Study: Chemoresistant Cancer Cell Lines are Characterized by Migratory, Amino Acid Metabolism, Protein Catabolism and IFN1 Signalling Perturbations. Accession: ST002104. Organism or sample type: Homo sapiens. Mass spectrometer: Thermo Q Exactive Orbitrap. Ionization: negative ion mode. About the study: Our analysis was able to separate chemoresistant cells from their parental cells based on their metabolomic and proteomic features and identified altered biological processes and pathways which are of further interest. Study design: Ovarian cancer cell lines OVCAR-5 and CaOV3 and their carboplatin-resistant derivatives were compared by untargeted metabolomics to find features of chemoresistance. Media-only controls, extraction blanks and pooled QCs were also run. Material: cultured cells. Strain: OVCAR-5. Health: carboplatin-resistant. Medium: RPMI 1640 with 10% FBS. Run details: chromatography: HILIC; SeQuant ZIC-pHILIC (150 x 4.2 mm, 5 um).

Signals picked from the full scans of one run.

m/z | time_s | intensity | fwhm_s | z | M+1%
186.905 | 5 | 2.0e6 | 4 | - | -
188.903 | 5 | 7.9e5 | 4 | - | -
205.799 | 20 | 2.5e5 | 6 | - | -
205.848 | 34 | 3.8e5 | 7 | - | -
296.797 | 40 | 2.8e5 | 36 | - | -
205.806 | 40 | 2.3e5 | 26 | - | -
205.799 | 49 | 3.1e5 | 6 | - | -
296.797 | 49 | 3.1e5 | 38 | - | -
203.802 | 49 | 2.9e5 | 6 | - | -
294.709 | 49 | 2.3e5 | 5 | - | -
205.867 | 53 | 5.4e5 | 46 | - | -
294.792 | 57 | 2.2e5 | 9 | - | -
205.799 | 64 | 3.5e5 | 9 | - | -
203.802 | 64 | 2.8e5 | 9 | - | -
294.709 | 64 | 2.4e5 | 10 | - | -
205.816 | 70 | 3.4e5 | 24 | - | -
203.819 | 70 | 2.7e5 | 5 | - | -
205.848 | 74 | 3.7e5 | 7 | - | -
205.806 | 82 | 2.3e5 | 22 | - | -
186.905 | 92 | 7.9e5 | 5 | - | -
205.800 | 93 | 3.6e5 | 9 | - | -
205.794 | 99 | 3.0e5 | 6 | - | -
203.796 | 99 | 2.7e5 | 5 | - | -
294.820 | 99 | 2.7e5 | 5 | - | -
332.659 | 104 | 4.5e5 | 15 | - | -
481.658 | 109 | 2.5e5 | 7 | - | -
205.799 | 112 | 3.0e5 | 7 | - | -
296.797 | 117 | 2.9e5 | 26 | - | -
203.814 | 118 | 3.7e5 | 58 | - | -
410.628 | 124 | 2.4e5 | 18 | - | -
205.806 | 127 | 3.0e5 | 10 | - | -
169.098 | 140 | 3.6e5 | 71 | - | -
235.170 | 142 | 2.4e5 | 56 | - | -
324.770 | 142 | 2.4e5 | 73 | - | -
205.806 | 145 | 2.5e5 | 7 | - | -
205.816 | 146 | 3.0e5 | 12 | - | -
100.985 | 156 | 6.1e5 | 82 | - | -
203.814 | 156 | 3.9e5 | 29 | - | -
230.853 | 159 | 3.2e5 | 36 | - | -
205.816 | 166 | 3.1e5 | 27 | - | -
203.818 | 166 | 2.5e5 | 10 | - | -
203.814 | 174 | 3.3e5 | 12 | - | -
296.797 | 174 | 2.7e5 | 18 | - | -
292.733 | 175 | 2.9e5 | 50 | - | -
581.526 | 178 | 3.1e5 | 12 | - | -
332.174 | 179 | 7.2e5 | 10 | - | -
332.675 | 179 | 6.2e5 | 6 | - | -
819.516 | 180 | 1.5e6 | 7 | 1 | 50
287.142 | 180 | 6.6e5 | 8 | 2 | 27
567.556 | 180 | 6.1e5 | 81 | - | -
771.516 | 180 | 2.9e5 | 5 | - | -
741.499 | 180 | 2.9e5 | 13 | - | -
793.499 | 180 | 2.7e5 | 6 | - | -
773.532 | 181 | 1.3e6 | 9 | 1 | 57
747.517 | 181 | 1.1e6 | 9 | 1 | 50
274.125 | 181 | 9.9e5 | 10 | 2 | 24
745.502 | 181 | 7.3e5 | 9 | 1 | 60
666.058 | 181 | 4.0e5 | 9 | - | -
865.501 | 182 | 6.9e5 | 7 | 1 | 53
787.531 | 182 | 6.8e5 | 7 | - | -
883.532 | 182 | 6.7e5 | 8 | 1 | 50
272.119 | 182 | 5.8e5 | 11 | - | -
761.515 | 182 | 5.0e5 | 9 | 1 | 47
465.303 | 182 | 3.0e5 | 8 | - | -
205.806 | 182 | 2.6e5 | 10 | - | -
551.431 | 182 | 2.5e5 | 7 | - | -
861.548 | 183 | 2.4e6 | 9 | 1 | 52
833.516 | 183 | 9.7e5 | 7 | 1 | 62
885.547 | 183 | 6.9e5 | 7 | 1 | 60
777.519 | 183 | 5.3e5 | 8 | 1 | 53
571.180 | 183 | 5.0e5 | 7 | - | -
887.562 | 183 | 4.3e5 | 6 | - | -
732.480 | 183 | 2.3e5 | 5 | - | -
909.547 | 183 | 2.3e5 | 4 | - | -
788.542 | 184 | 1.1e6 | 9 | 1 | 57
1175.773 | 184 | 6.7e5 | 7 | 1 | 96
835.529 | 184 | 5.9e5 | 8 | 1 | 64
915.597 | 184 | 5.6e5 | 5 | 1 | 62
758.496 | 184 | 4.4e5 | 7 | 1 | 57
743.425 | 184 | 3.1e5 | 9 | - | -
859.531 | 184 | 3.0e5 | 7 | - | -
171.139 | 184 | 2.5e5 | 10 | - | -
745.424 | 184 | 2.4e5 | 5 | - | -
786.528 | 185 | 1.4e6 | 7 | - | -
760.512 | 185 | 9.8e5 | 8 | - | -
417.210 | 185 | 4.2e5 | 8 | - | -
499.378 | 185 | 3.4e5 | 8 | - | -
901.544 | 185 | 2.7e5 | 6 | - | -
650.494 | 186 | 6.2e5 | 13 | - | -
655.420 | 186 | 4.4e5 | 5 | - | -
573.178 | 186 | 3.6e5 | 7 | - | -
564.343 | 186 | 2.5e5 | 5 | - | -
259.111 | 187 | 1.4e6 | 16 | - | -
654.490 | 187 | 5.8e5 | 20 | - | -
763.506 | 187 | 4.0e5 | 7 | - | -
656.489 | 187 | 2.9e5 | 34 | - | -
221.154 | 187 | 2.4e5 | 5 | - | -
392.697 | 187 | 1.0e6 | 18 | - | -
490.595 | 187 | 9.3e5 | 23 | - | -
494.591 | 187 | 7.9e5 | 21 | - | -
